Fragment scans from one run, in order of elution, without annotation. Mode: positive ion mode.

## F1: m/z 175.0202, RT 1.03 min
TOP (> 70 %) at m/z 138.9921.
HIGH (30–70 %) at m/z 119.0216 120.9745 139.9888 160.0442 175.0175.
MID (10–30 %) at m/z 107.0233 117.0060 122.9757 137.0092 140.9886 157.0091 157.0418 159.0026.

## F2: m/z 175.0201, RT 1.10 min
TOP (> 70 %) at m/z 175.0219.
HIGH (30–70 %) at m/z 138.9922 140.9914 157.0045 159.0160.
MID (10–30 %) at m/z 111.9971 116.9624 117.0075 120.9818 141.0080.
LOW (≤ 10 %) at m/z 66.0147 122.9227 143.8108 148.9838.

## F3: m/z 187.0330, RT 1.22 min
TOP (> 70 %) at m/z 98.9873 118.9995.
HIGH (30–70 %) at m/z 99.9833 100.9805 104.9883 120.9852 121.0015 122.9956 132.9852 141.0080 157.0218 157.0468 175.0267 176.1244.

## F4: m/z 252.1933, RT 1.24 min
TOP (> 70 %) at m/z 198.9823.
HIGH (30–70 %) at m/z 121.1373 140.0877 172.9583 185.1174 188.0647 201.0846 212.9746 215.0099 216.9582 218.0032 221.0200 235.0063 236.0177.

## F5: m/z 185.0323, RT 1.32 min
TOP (> 70 %) at m/z 97.9819.
HIGH (30–70 %) at m/z 98.9843 100.9648 101.9825 102.9840 105.9839 106.9904 115.9981 120.9731 121.9888 127.0010 134.0178 134.9781 157.0143.

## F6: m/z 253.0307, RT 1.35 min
TOP (> 70 %) at m/z 198.9812.
HIGH (30–70 %) at m/z 118.1286 121.1001 130.0474 138.9982 139.0272 197.1469 200.9858 203.9796 216.9969 217.0373 235.0208 236.0146 240.0035.

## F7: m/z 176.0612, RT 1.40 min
TOP (> 70 %) at m/z 157.0036.
HIGH (30–70 %) at m/z 92.9255 106.9943 120.9709 122.9801 133.1046 136.1322 138.9855 141.0766.
MID (10–30 %) at m/z 89.0055 140.1018 141.0009 150.9949 159.0078.

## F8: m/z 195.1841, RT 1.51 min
TOP (> 70 %) at m/z 157.0020.
HIGH (30–70 %) at m/z 101.9775 110.1009 116.9611 138.9954 142.1211 152.1098.
MID (10–30 %) at m/z 175.0193.

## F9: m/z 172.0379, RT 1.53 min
TOP (> 70 %) at m/z 116.9618 157.0050.
HIGH (30–70 %) at m/z 87.9772 89.0130 120.9862 127.0056 134.9943 138.9851.
MID (10–30 %) at m/z 90.9255.

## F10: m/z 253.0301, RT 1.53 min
TOP (> 70 %) at m/z 235.0145.
HIGH (30–70 %) at m/z 120.9884 140.1065 198.9835 199.9916 236.0302 237.0186.
MID (10–30 %) at m/z 119.1215 149.9450 151.0022 179.1487 195.9553 217.0069 218.0002.

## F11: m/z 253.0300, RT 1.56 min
TOP (> 70 %) at m/z 198.9841 235.0153.
HIGH (30–70 %) at m/z 121.1351 132.9370 160.9445 169.9792 171.0032 180.9729 183.9547 203.1078 203.9967 216.9994 220.9520 237.0064.

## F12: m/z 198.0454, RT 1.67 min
TOP (> 70 %) at m/z 157.0049 175.0228.
HIGH (30–70 %) at m/z 91.0793 109.0947 120.9840 121.9822 122.9790 122.9956 137.0115 140.9276 150.9973 157.0222 167.0028 176.0216.

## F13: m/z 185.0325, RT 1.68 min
TOP (> 70 %) at m/z 126.9967 129.0016.
HIGH (30–70 %) at m/z 88.9736 97.9832 98.1015 111.0449 116.9643 117.0023 120.9879 124.9903 125.0059 128.0103 151.9994 171.9520.

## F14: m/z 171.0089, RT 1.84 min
TOP (> 70 %) at m/z 116.9624 152.9949.
HIGH (30–70 %) at m/z 97.9832 118.9673 121.8548 134.9840 136.9765 138.9873.
MID (10–30 %) at m/z 100.9809 117.9167.

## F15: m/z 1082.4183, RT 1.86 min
TOP (> 70 %) at m/z 144.1190 161.1499.
HIGH (30–70 %) at m/z 162.1512 184.0951 228.1611 352.9910 825.9348 900.9402 944.4212.
MID (10–30 %) at m/z 161.1971 852.9465 912.7545 945.3879 1032.7678.

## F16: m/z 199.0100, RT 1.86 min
TOP (> 70 %) at m/z 138.9861 157.0036 175.0199.
HIGH (30–70 %) at m/z 114.0030 120.9772 120.9840 129.9884 134.9776 135.9976 141.0009 158.0091 159.0097 161.0202 180.9703.

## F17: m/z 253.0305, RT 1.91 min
TOP (> 70 %) at m/z 198.9849 216.9954 235.0143.
HIGH (30–70 %) at m/z 135.0637 140.9962 144.8463 155.0254 162.9430 170.9694 179.9942 208.9820 219.0006 237.0065 253.0273.

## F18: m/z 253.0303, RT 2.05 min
TOP (> 70 %) at m/z 198.9844 235.0166.
HIGH (30–70 %) at m/z 161.9739 216.9954 218.0005 218.9966 253.0312.
MID (10–30 %) at m/z 107.0666 180.9703 183.9559 195.9637 210.0134 215.0129 230.9900.

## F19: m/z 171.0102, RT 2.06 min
TOP (> 70 %) at m/z 116.9640 134.9776.
HIGH (30–70 %) at m/z 105.0965 118.9608 126.0585 152.9875 155.0328.
MID (10–30 %) at m/z 128.0554 135.0706 135.9952 142.0452 160.0342.
LOW (≤ 10 %) at m/z 134.1584.

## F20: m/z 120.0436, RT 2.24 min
TOP (> 70 %) at m/z 116.9654.

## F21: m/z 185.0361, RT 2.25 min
TOP (> 70 %) at m/z 98.9864 101.9815 103.0840 117.0031 127.0020 158.9984.
HIGH (30–70 %) at m/z 107.9892 115.0937 116.9870 119.0042 120.9847 126.0116 154.9956 157.0133.

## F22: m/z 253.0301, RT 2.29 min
TOP (> 70 %) at m/z 194.0070 198.9883 216.9976 218.0014.
HIGH (30–70 %) at m/z 111.1141 155.9611 178.9676 189.0623 197.9638 199.9854 230.0139 230.8811 230.9960 242.0059.

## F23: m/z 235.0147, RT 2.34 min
TOP (> 70 %) at m/z 198.9873.
HIGH (30–70 %) at m/z 116.9375 125.0282 136.9533 139.0038 143.9899 154.9733 175.1273 182.9626 183.0272 185.0632 216.9979 235.0141.
MID (10–30 %) at m/z 154.0406.

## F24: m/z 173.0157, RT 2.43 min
TOP (> 70 %) at m/z 138.9911 157.0051.
HIGH (30–70 %) at m/z 116.9658 117.0021 134.0340 156.9645 161.9562.
MID (10–30 %) at m/z 120.9731 132.0388 133.9669 134.9815 144.0353 153.0441 171.0761.

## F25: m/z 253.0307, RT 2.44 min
TOP (> 70 %) at m/z 198.9843.
HIGH (30–70 %) at m/z 138.9991 183.9574 216.9406 216.9975 218.9904.
MID (10–30 %) at m/z 119.1150 121.1375 139.9935 151.0047 173.9781 199.9628 203.0029 212.9834.

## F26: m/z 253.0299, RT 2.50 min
TOP (> 70 %) at m/z 235.0204.
HIGH (30–70 %) at m/z 198.9830 199.9881 216.9993.
MID (10–30 %) at m/z 101.9755 118.9999 137.0206 146.9500 180.9676 183.9547 200.9792 205.9659 237.0218 253.0282.

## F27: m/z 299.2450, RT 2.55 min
TOP (> 70 %) at m/z 136.0986.
HIGH (30–70 %) at m/z 112.1510 124.9703 154.1246 159.1566 194.9258 195.0202 209.1835 224.9524 229.1724 230.0076 235.2263 251.9718 283.9172.

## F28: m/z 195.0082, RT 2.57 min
TOP (> 70 %) at m/z 157.0065 175.0255.
HIGH (30–70 %) at m/z 101.9936 110.0362 113.9711 114.9998 123.1082 123.9998 129.0145 136.9510 138.9992 155.0279 182.9895.
MID (10–30 %) at m/z 188.0429.

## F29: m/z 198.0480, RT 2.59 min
TOP (> 70 %) at m/z 134.9805 138.9928 157.0074 175.0237.
HIGH (30–70 %) at m/z 96.9594 119.0043 120.9731 120.9901 122.9794 128.9919 140.9986 176.0241 177.0290 193.0406.

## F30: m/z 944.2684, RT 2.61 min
TOP (> 70 %) at m/z 944.2714.
HIGH (30–70 %) at m/z 107.9995 278.2542.
MID (10–30 %) at m/z 764.8143.
LOW (≤ 10 %) at m/z 501.3745 678.5878.

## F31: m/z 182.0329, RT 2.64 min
TOP (> 70 %) at m/z 88.9755.
HIGH (30–70 %) at m/z 88.9604 101.9767 121.0125 121.9757 127.0079 134.0156 134.9776 135.9790 155.0031 169.9377.
MID (10–30 %) at m/z 175.0405.

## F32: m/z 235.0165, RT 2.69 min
TOP (> 70 %) at m/z 217.0022.
HIGH (30–70 %) at m/z 118.9674 151.0121 152.9974.
MID (10–30 %) at m/z 93.0541 117.9946 154.9734 158.9659 169.0178 183.0326 196.9932 198.9859 212.0955 218.9977.

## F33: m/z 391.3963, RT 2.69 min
TOP (> 70 %) at m/z 149.0646.
HIGH (30–70 %) at m/z 197.9498 274.9471 294.9733 299.0279 351.0007 375.9827.
MID (10–30 %) at m/z 235.9535 279.2245 292.9734 313.9411 327.2518 358.9774 389.4200.

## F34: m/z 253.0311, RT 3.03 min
TOP (> 70 %) at m/z 198.9839 217.0007 235.0148 253.0283.
HIGH (30–70 %) at m/z 106.1008 143.9876 156.9795 175.0326 195.1593 200.1797 218.0121 219.0066 233.0244 237.0402.

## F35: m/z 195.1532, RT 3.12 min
TOP (> 70 %) at m/z 138.9916.
HIGH (30–70 %) at m/z 91.0784 93.0945 113.9860 114.9763 122.9824 143.9900 157.0101 158.0036 175.0184 178.0528.
MID (10–30 %) at m/z 144.0999 177.9227.

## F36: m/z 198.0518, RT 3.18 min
TOP (> 70 %) at m/z 120.9873 138.9924 157.0038 169.1188 175.0199.
HIGH (30–70 %) at m/z 100.9790 101.9695 118.9956 120.1295 122.9802 140.9797 158.0008 159.0115 176.0162.

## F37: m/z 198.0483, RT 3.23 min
TOP (> 70 %) at m/z 138.9870 157.0023.
HIGH (30–70 %) at m/z 107.0214 108.9698 120.9864 121.0300 122.9834 132.0138 139.0061 143.1100 150.9974 159.0110 167.0029 175.0224.

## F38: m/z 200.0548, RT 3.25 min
TOP (> 70 %) at m/z 117.0085 120.9870 138.9952 157.0068.
HIGH (30–70 %) at m/z 98.1252 100.9650 101.9775 116.9638 122.9798 138.0059 139.9888 148.9887 150.9925 159.0104.

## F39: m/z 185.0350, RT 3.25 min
TOP (> 70 %) at m/z 117.0043.
HIGH (30–70 %) at m/z 88.9792 101.9779 120.9863 121.9955 125.0048 125.9357 128.9987 134.0156 139.0296 154.9313 157.0008 157.0194 159.0046.

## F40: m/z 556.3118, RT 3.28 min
TOP (> 70 %) at m/z 136.1006.
MID (10–30 %) at m/z 127.0909 137.1001 207.1417 250.9713 318.9442 355.1785 386.2645 393.9700 412.9720 439.9206 493.2693 510.0988 538.2549.

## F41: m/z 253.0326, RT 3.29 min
TOP (> 70 %) at m/z 198.9820 235.0135.
HIGH (30–70 %) at m/z 134.9828 178.9623 191.0051 196.8676 199.9866 200.9805 216.9978 218.0033 218.9801 236.0238.
MID (10–30 %) at m/z 165.9473 219.0036.

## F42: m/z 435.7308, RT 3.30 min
TOP (> 70 %) at m/z 152.0986.
HIGH (30–70 %) at m/z 112.0810 137.1014 186.1697 221.2125 225.1734 275.8588 311.9657 332.1781 341.9901 358.8077 363.9158 370.0433 372.9706.

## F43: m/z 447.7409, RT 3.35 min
TOP (> 70 %) at m/z 136.0979 152.1007.
HIGH (30–70 %) at m/z 219.0743 380.4537.
MID (10–30 %) at m/z 136.0789 201.0455 208.0394 216.1521 226.1153 304.9497 321.0058 370.9322 395.1918 416.1965.

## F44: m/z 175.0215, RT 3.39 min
TOP (> 70 %) at m/z 138.9893.
HIGH (30–70 %) at m/z 120.9884 157.0091.
MID (10–30 %) at m/z 115.9942 116.9633 121.9735 132.0435 140.9986 146.1380 150.9989 156.1352 158.0166 175.0220.

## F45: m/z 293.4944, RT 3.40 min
TOP (> 70 %) at m/z 136.0981.
HIGH (30–70 %) at m/z 107.1119 110.1010 113.0844 137.1071 160.1778 180.9810 235.9688 256.9728 265.7477 279.9968 288.0170.
MID (10–30 %) at m/z 175.1959 218.1943.

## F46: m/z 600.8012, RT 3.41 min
TOP (> 70 %) at m/z 152.0957.
HIGH (30–70 %) at m/z 112.0793 136.0988 216.1486 229.1815 413.3928.
MID (10–30 %) at m/z 141.1310 175.0905 303.0860 311.2314 325.2636 356.1733 394.2032 433.1295.

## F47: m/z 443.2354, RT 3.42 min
TOP (> 70 %) at m/z 136.0982.
HIGH (30–70 %) at m/z 135.0684 137.1048 152.0998 216.1557 249.1111 288.9704 305.9968 322.2802 341.3315 346.1140 352.3632 378.9295 389.9387.

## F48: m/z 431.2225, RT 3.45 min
TOP (> 70 %) at m/z 136.1022 152.0984.
HIGH (30–70 %) at m/z 152.0780 214.9780 355.9742.
MID (10–30 %) at m/z 112.0806 113.0804 135.0707 216.1411 242.2197 257.9945 291.2758 322.4017 332.1309.

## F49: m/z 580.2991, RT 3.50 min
TOP (> 70 %) at m/z 136.0995 216.1440.
HIGH (30–70 %) at m/z 127.0865 152.1000 156.1203 161.1188 192.1374 290.1593 332.1681 394.1913 471.3224 505.1299 514.0806 552.9699.

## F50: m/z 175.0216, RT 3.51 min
TOP (> 70 %) at m/z 157.0061 159.0111.
HIGH (30–70 %) at m/z 88.0355 88.9774 104.0259 106.9925 116.0009 117.1012 118.9674 120.9866 134.9759 138.9885 140.0053 175.0193.

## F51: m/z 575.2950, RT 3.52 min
TOP (> 70 %) at m/z 112.0814 136.0979.
HIGH (30–70 %) at m/z 95.0540 274.9604 281.2538 285.1932 301.2660 384.2798 385.1777 428.9640 503.9898 530.2955 538.0194.
MID (10–30 %) at m/z 232.1502.

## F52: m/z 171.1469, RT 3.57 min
TOP (> 70 %) at m/z 116.9671.
HIGH (30–70 %) at m/z 102.9406 115.0041 134.9774 158.1238.
LOW (≤ 10 %) at m/z 78.1038 107.8796.

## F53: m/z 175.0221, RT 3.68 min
TOP (> 70 %) at m/z 138.9889.
HIGH (30–70 %) at m/z 88.9792 106.1008 107.0812 113.9669 116.9655 122.9868 141.0022 157.0050 158.1413 159.1617.
MID (10–30 %) at m/z 156.9720 158.0037 159.0136.

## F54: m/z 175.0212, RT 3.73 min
TOP (> 70 %) at m/z 116.9655 136.1137 138.9863 175.0191.
HIGH (30–70 %) at m/z 103.0861 115.9966 120.9719 130.0452 133.0702 140.9951 145.0045 150.1231 157.0050 159.0136.

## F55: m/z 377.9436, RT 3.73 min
TOP (> 70 %) at m/z 120.1143 263.2422 357.2824.
HIGH (30–70 %) at m/z 163.1261 228.1251 257.2026 297.2271 346.2763 346.7758 351.7545 353.2605 357.3501 374.2826 376.3495.

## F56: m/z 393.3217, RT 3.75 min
TOP (> 70 %) at m/z 149.0660 393.3252.
HIGH (30–70 %) at m/z 153.1082 166.2116 173.0448 173.0631 236.1217 246.2168 253.1645 257.9406 297.0555 310.9435 322.9452 346.9663.

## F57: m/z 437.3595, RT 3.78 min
TOP (> 70 %) at m/z 437.3599.
MID (10–30 %) at m/z 120.1121 142.0879 155.1221 164.9642 166.9566 177.0106 244.2313 260.2152 314.2939 316.9992 370.1583 371.9527 372.1139.

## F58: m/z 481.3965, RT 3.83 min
TOP (> 70 %) at m/z 481.3996.
HIGH (30–70 %) at m/z 115.1182 255.2145 266.2542 272.2409 320.9095 351.0194 360.9563 395.4688 395.9598 405.0018 418.4386 422.9621 471.4132.

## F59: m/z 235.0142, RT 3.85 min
TOP (> 70 %) at m/z 123.0994 165.9910 217.0023 235.0134.
HIGH (30–70 %) at m/z 115.9945 120.9885 146.1645 155.0255 155.0750 160.1224 173.9756 182.9842 200.9831 208.9900.

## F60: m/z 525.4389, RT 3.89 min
TOP (> 70 %) at m/z 525.4390.
HIGH (30–70 %) at m/z 183.1970 219.1657 394.9584 520.2231.
MID (10–30 %) at m/z 173.1705 225.1615 314.2587 325.0842 355.2386 362.9861 438.9235 470.9855 514.8753.

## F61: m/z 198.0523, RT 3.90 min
TOP (> 70 %) at m/z 157.0097 175.0244.
HIGH (30–70 %) at m/z 97.1065 107.0183 117.0064 139.0024 155.0453 177.0293 194.1378.
MID (10–30 %) at m/z 136.1116 139.1141 140.0265 159.0036 162.1336.

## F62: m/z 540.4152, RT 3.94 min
TOP (> 70 %) at m/z 261.2759 287.9427 304.2237 347.2964 362.9861 371.7992 405.8635 413.3604 440.1545 461.9834 466.8907 475.8534 499.1342 504.5128.

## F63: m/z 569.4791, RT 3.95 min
TOP (> 70 %) at m/z 569.4813.
MID (10–30 %) at m/z 331.9968 406.3008 440.5263 444.2775 445.4614 457.0807 460.6709 462.2059 471.4176 497.3316 498.9931 503.2618 559.5470.

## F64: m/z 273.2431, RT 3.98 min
TOP (> 70 %) at m/z 185.1706.
HIGH (30–70 %) at m/z 200.1678 235.0212.
MID (10–30 %) at m/z 106.0967 138.0807 160.9926 184.1626 197.1749 198.1839 202.1842 210.1895 217.1193 221.0797 260.2474.

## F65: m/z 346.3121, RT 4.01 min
TOP (> 70 %) at m/z 208.2279.
HIGH (30–70 %) at m/z 111.8540 160.8057 163.0778 179.0849 185.1582 218.1679 242.9979 265.2419 266.0464 277.1729 296.3219 302.3109 325.2996.

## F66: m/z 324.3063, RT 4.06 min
TOP (> 70 %) at m/z 248.2346.
HIGH (30–70 %) at m/z 178.0183 246.2523 249.2393 264.2341 266.2505.
MID (10–30 %) at m/z 105.0679 110.0989 158.1113 204.2017 220.2349 231.9562 251.0344 278.9420.

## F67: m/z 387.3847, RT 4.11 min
TOP (> 70 %) at m/z 205.1893.
HIGH (30–70 %) at m/z 178.1701.
MID (10–30 %) at m/z 179.1789 202.9807 207.0816 216.9525 245.9733 272.9869 283.9140 283.9576 306.9377 326.3524 328.9898 364.3223.

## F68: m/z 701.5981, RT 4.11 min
TOP (> 70 %) at m/z 701.5974.
HIGH (30–70 %) at m/z 102.0982 133.1411 214.1441 245.2122 358.2576 358.3517 391.9460 436.9034 474.8640 507.2035 528.9123 547.2418 572.4272.

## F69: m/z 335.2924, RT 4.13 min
TOP (> 70 %) at m/z 206.2213 234.2444.
HIGH (30–70 %) at m/z 130.0847 136.1157 148.1469 150.1304 157.0604 208.2263 208.2605 224.1651 260.2731 271.0173 303.2802 304.3348.

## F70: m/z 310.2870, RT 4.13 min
TOP (> 70 %) at m/z 234.2520.
HIGH (30–70 %) at m/z 122.1275 123.1022 124.1108 136.1128 137.1238 159.1241 176.9448 222.1699 224.1293 232.2370 253.2405 276.9864 310.2898.

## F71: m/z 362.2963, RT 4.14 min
TOP (> 70 %) at m/z 134.1378 137.1654 159.1065 198.1656 200.1629 205.2240 269.1527 273.7044 279.2081 302.9717 306.7007 323.1420 346.3253 352.7707.

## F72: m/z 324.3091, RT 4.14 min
TOP (> 70 %) at m/z 248.2354 266.2522.
HIGH (30–70 %) at m/z 92.0107 148.0258 194.1374 195.1149 208.1572 225.0839 246.2137 248.2713 249.2337 250.1742 266.2835 270.9845.

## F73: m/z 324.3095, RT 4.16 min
TOP (> 70 %) at m/z 248.2676 266.2540.
HIGH (30–70 %) at m/z 184.1222 204.2016 207.2249 224.1293 243.8644 246.2494 248.2364 264.2341 270.2118 276.9940 280.1868 292.2753.

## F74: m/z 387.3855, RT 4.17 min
TOP (> 70 %) at m/z 205.1900.
MID (10–30 %) at m/z 178.1702 206.1933.
LOW (≤ 10 %) at m/z 116.1060 138.1673 179.1709 196.1756 196.9738 201.8165 267.9524 292.6909 297.9860 352.1280 375.8709.

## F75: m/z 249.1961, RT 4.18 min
TOP (> 70 %) at m/z 98.0861 210.1913.
HIGH (30–70 %) at m/z 145.1340.
MID (10–30 %) at m/z 74.9385 98.0582 137.9919 157.0968 159.1115 161.1832 167.1026 168.1444 214.1879 219.0096 232.1442.

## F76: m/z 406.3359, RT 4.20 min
TOP (> 70 %) at m/z 406.3361.
MID (10–30 %) at m/z 133.1277 155.1098 167.1393 284.2333 294.7889 310.9647 318.9515 325.9641 341.8319 347.0368 355.0136 356.9891 357.9789.

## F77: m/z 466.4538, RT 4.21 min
TOP (> 70 %) at m/z 213.2247 319.3270 412.4052.
HIGH (30–70 %) at m/z 114.0817 117.1012 138.1205 221.1800 223.2124 246.2481 252.9745 263.3101 265.2224 284.1958 444.8148.

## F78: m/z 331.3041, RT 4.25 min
TOP (> 70 %) at m/z 331.3026.
MID (10–30 %) at m/z 110.1010 125.0772 208.2232 219.9621 238.9872 240.1086 242.0061 278.9919 283.1666 285.0689 295.2915 298.2163 324.3167.

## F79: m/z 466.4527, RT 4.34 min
TOP (> 70 %) at m/z 105.1006 209.1907 412.4026.
HIGH (30–70 %) at m/z 157.1442 218.2297 227.2085 237.2303 288.2401 321.3163 337.3521 338.9162 370.9822 387.4744 404.3533.

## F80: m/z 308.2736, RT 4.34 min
TOP (> 70 %) at m/z 208.2269 248.2335 250.2495.
HIGH (30–70 %) at m/z 142.0975 151.1443 164.1521 232.2428 234.2499 235.2527 238.1765 246.2160 278.2510 291.2692 308.2732.

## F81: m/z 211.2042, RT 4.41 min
TOP (> 70 %) at m/z 208.1575.
HIGH (30–70 %) at m/z 117.9946 123.9955 124.1063 131.1257 136.1118 137.1258 138.1299 139.0954 140.0101 146.0539 160.1502 181.1284 209.2297.

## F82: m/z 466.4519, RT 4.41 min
TOP (> 70 %) at m/z 319.3315.
HIGH (30–70 %) at m/z 112.1215 145.1497 147.1590 158.1228 199.2103 244.2376 292.0034 310.3613 337.3466 412.4044.
MID (10–30 %) at m/z 126.0207 200.1792 400.9623.

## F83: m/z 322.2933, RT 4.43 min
TOP (> 70 %) at m/z 246.2186 246.2567 248.2710 266.2491.
HIGH (30–70 %) at m/z 164.1514 206.2164 208.2265 248.2355 264.2361.
MID (10–30 %) at m/z 94.0650 105.0945 152.1075 209.2384 249.2481.

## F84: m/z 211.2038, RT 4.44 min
TOP (> 70 %) at m/z 151.0048 209.2328.
HIGH (30–70 %) at m/z 126.0251 134.0110 139.1470 141.0814 164.9924 170.0105 175.0748 178.1831 192.1954 193.0490 194.9592 211.2037.

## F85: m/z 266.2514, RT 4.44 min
TOP (> 70 %) at m/z 266.2509.
HIGH (30–70 %) at m/z 181.1294.
MID (10–30 %) at m/z 100.1029 106.1008 121.1265 123.1025 137.1239 138.0995 138.9499 139.0297 157.0344 164.1171 165.1279 240.2042.

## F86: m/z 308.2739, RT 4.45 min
TOP (> 70 %) at m/z 248.2342 308.2718.
HIGH (30–70 %) at m/z 137.1230 150.1334 206.2111 208.2298 232.2337.
MID (10–30 %) at m/z 138.1276 148.1175 164.1530 210.1869 234.2521 249.2394 292.2712.

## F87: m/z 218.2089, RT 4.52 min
TOP (> 70 %) at m/z 97.0967 117.1055 131.1371 137.1211 139.0743 149.1030 150.1353 153.9913 154.9883 158.9860 181.0749 184.1439 195.2017.
HIGH (30–70 %) at m/z 164.1319.

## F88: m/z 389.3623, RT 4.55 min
TOP (> 70 %) at m/z 389.3636.
MID (10–30 %) at m/z 100.0133 130.0923 144.1047 149.0617 164.1548 195.1677 216.9672 236.2687 239.1873 257.9982 263.2368 290.9296.
LOW (≤ 10 %) at m/z 150.0792.

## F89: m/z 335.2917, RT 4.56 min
TOP (> 70 %) at m/z 208.2287.
MID (10–30 %) at m/z 113.0557 289.2719.
LOW (≤ 10 %) at m/z 117.0991 123.1011 181.0320 206.2106 220.2279 234.2517 235.0159 247.9784 260.2406 260.2723 262.2925.

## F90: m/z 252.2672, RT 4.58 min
TOP (> 70 %) at m/z 208.2271.
HIGH (30–70 %) at m/z 123.1005 198.9893 209.2297.
MID (10–30 %) at m/z 63.0173 130.1021 139.0015 140.0101 149.0555 164.9668 164.9924 178.1857 216.9999 235.0126.

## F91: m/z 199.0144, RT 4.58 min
TOP (> 70 %) at m/z 157.0071.
HIGH (30–70 %) at m/z 120.9833 122.9824 138.9924 154.0135 164.1548 197.1275.
MID (10–30 %) at m/z 111.0408 122.0923 128.0983 135.1240 141.0034 144.9614 167.0034.

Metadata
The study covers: Acropora, Porites
Acquired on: maXis
Method: maXis qTOF positive mode
Setting: Vostok island
Transect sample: E
Extract: 70% methanol
Material: coral or algae tissue disc
Project: Southern Line Islands Coral Interactions metabolome
